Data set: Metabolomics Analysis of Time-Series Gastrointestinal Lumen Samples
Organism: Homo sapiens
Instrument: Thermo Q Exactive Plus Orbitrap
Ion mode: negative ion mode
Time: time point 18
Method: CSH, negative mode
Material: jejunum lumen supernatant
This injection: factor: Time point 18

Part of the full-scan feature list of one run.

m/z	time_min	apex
220.019	2.63	1.8e5
209.933	2.63	1.4e5
364.888	2.63	8.3e4
655.420	2.65	6.6e5
691.396	2.65	6.2e5
393.283	2.65	1.3e5
653.404	2.65	9.5e4
142.977	2.65	2.4e5
365.245	2.65	2.3e5
375.274	2.65	1.6e5
124.967	2.65	1.5e5
144.973	2.65	1.3e5
226.090	2.65	1.3e5
293.890	2.65	9.8e4
212.040	2.66	9.3e4
116.933	2.66	9.3e4
173.956	2.67	4.6e5
232.978	2.67	3.7e5
197.047	2.67	1.3e5
218.005	2.68	1.4e5
213.020	2.68	1.4e5
464.328	2.68	9.2e4
212.013	2.69	5.3e5
314.926	2.69	3.3e5
116.927	2.69	1.8e5
381.007	2.69	1.2e5
351.250	2.70	1.0e5
154.949	2.71	7.0e4
398.289	2.71	1.5e5
262.020	2.76	1.8e5
639.268	2.76	3.5e5
352.928	2.76	1.2e5
123.900	2.76	9.1e4
212.052	2.77	1.9e5
116.325	2.77	1.5e5
474.852	2.77	1.3e5
523.261	2.77	1.2e5
297.996	2.77	9.9e4
547.305	2.78	1.5e5
136.935	2.78	9.3e4
211.066	2.78	7.7e4
292.890	2.79	3.5e5
142.039	2.79	8.4e4
137.026	2.80	3.4e5
215.081	2.80	9.3e4
673.391	2.80	8.8e4
374.893	2.81	1.9e5
505.303	2.82	1.5e5
157.085	2.82	1.1e5
496.888	2.82	8.9e4
135.034	2.83	2.1e5
434.860	2.83	9.8e4
401.289	2.84	4.8e5
365.235	2.84	2.2e5
367.231	2.84	9.4e4
403.305	2.84	5.2e5
351.250	2.84	3.5e5
379.261	2.84	1.6e5
505.334	2.84	1.2e5
293.890	2.84	1.0e5
297.152	2.84	1.0e5
156.996	2.85	1.3e5
211.224	2.85	1.2e5
396.875	2.86	9.4e4
556.855	2.86	9.3e4
215.003	2.87	4.2e5
116.927	2.87	1.6e5
310.901	2.87	2.6e5
233.923	2.87	2.4e5
212.048	2.87	1.5e5
121.028	2.87	8.1e4
292.945	2.88	1.9e5
141.018	2.88	1.0e5
242.175	2.89	4.3e5
211.227	2.90	2.0e5
284.989	2.90	8.9e4
210.930	2.91	6.0e5
307.263	2.91	5.2e5
288.908	2.91	3.3e5
175.952	2.91	1.1e5
370.867	2.92	1.2e5
669.456	2.93	9.7e4
212.051	2.93	1.9e5
155.945	2.94	3.4e5
605.404	2.94	1.9e5
391.302	2.94	6.4e4
137.026	2.95	3.5e5
389.289	2.95	3.1e5
209.933	2.95	1.5e5
214.065	2.95	1.4e5
213.137	2.95	1.2e5
135.034	2.96	1.9e5
118.968	2.96	8.7e4
135.034	2.96	2.1e5
116.971	2.96	1.9e5
235.952	2.96	8.6e4
212.110	2.96	8.3e4
268.900	2.97	1.2e5
286.911	2.98	7.1e5
234.920	2.98	3.6e5
445.220	2.98	2.6e5
364.888	2.98	1.7e5
227.200	2.98	1.3e5
469.210	2.98	1.1e5
215.081	2.98	7.8e4
409.243	2.99	1.6e5
213.134	2.99	1.4e5
199.169	2.99	1.0e5
760.517	3.00	1.4e5
287.910	3.00	1.2e5
116.024	3.00	1.1e5
212.927	3.01	3.6e5
211.225	3.01	2.7e5
159.974	3.01	1.2e5
470.266	3.01	8.3e4
242.175	3.02	5.7e5
157.122	3.03	6.3e5
139.005	3.03	4.9e5
439.281	3.03	1.8e5
293.174	3.04	6.3e5
449.310	3.04	3.8e5
298.129	3.04	1.9e5
358.945	3.04	1.8e5
336.963	3.04	1.7e5
344.135	3.04	1.4e5
299.005	3.04	2.9e5
254.960	3.04	2.9e5
202.986	3.04	2.7e5
246.980	3.04	1.3e5
695.561	3.05	5.6e5
464.329	3.05	5.0e5
135.034	3.05	2.8e5
418.911	3.05	2.6e5
276.942	3.05	1.4e5
405.543	3.05	1.1e5
694.564	3.05	1.1e5
211.066	3.05	9.1e4
358.150	3.06	5.2e5
378.275	3.06	4.5e5
212.055	3.06	4.1e5
419.318	3.06	3.5e5
396.929	3.06	2.8e5
304.208	3.06	2.2e5
316.103	3.06	9.1e4
491.358	3.07	4.6e5
393.294	3.07	3.3e5
450.313	3.07	1.2e5
137.026	3.07	3.1e5
236.970	3.09	1.1e5
175.951	3.09	1.0e5
214.065	3.10	1.7e5
292.945	3.10	1.6e5
209.933	3.10	1.3e5
369.299	3.10	1.2e5
461.248	3.11	2.3e5
262.020	3.11	1.9e5
374.893	3.11	1.8e5
212.051	3.11	1.7e5
394.261	3.11	1.6e5
220.019	3.11	1.5e5
364.888	3.11	1.4e5
469.210	3.11	1.2e5
923.504	3.11	9.7e4
414.886	3.11	2.0e5
297.996	3.11	1.0e5
496.888	3.11	9.7e4
232.978	3.12	2.9e5
474.852	3.12	1.4e5
213.022	3.12	1.2e5
210.930	3.13	6.3e5
288.908	3.13	3.4e5
234.920	3.13	3.4e5
292.890	3.13	2.9e5
370.867	3.13	1.3e5
116.927	3.13	1.2e5
287.910	3.13	1.2e5
305.022	3.13	1.1e5
138.018	3.13	9.6e4
157.085	3.13	8.9e4
445.220	3.14	3.9e5
310.901	3.14	2.5e5
381.227	3.14	6.6e5
211.226	3.14	2.4e5
333.279	3.14	2.0e5
118.028	3.14	1.2e5
758.501	3.14	1.0e5
412.895	3.14	9.5e4
523.197	3.14	8.4e4
417.204	3.15	6.9e5
268.900	3.15	1.2e5
427.232	3.16	2.0e5
116.971	3.16	1.6e5
142.977	3.16	1.2e5
116.024	3.16	9.5e4
469.264	3.16	3.6e5
137.026	3.16	3.5e5
439.282	3.16	3.5e5
483.325	3.16	1.8e5
409.243	3.16	1.8e5
336.908	3.16	1.7e5
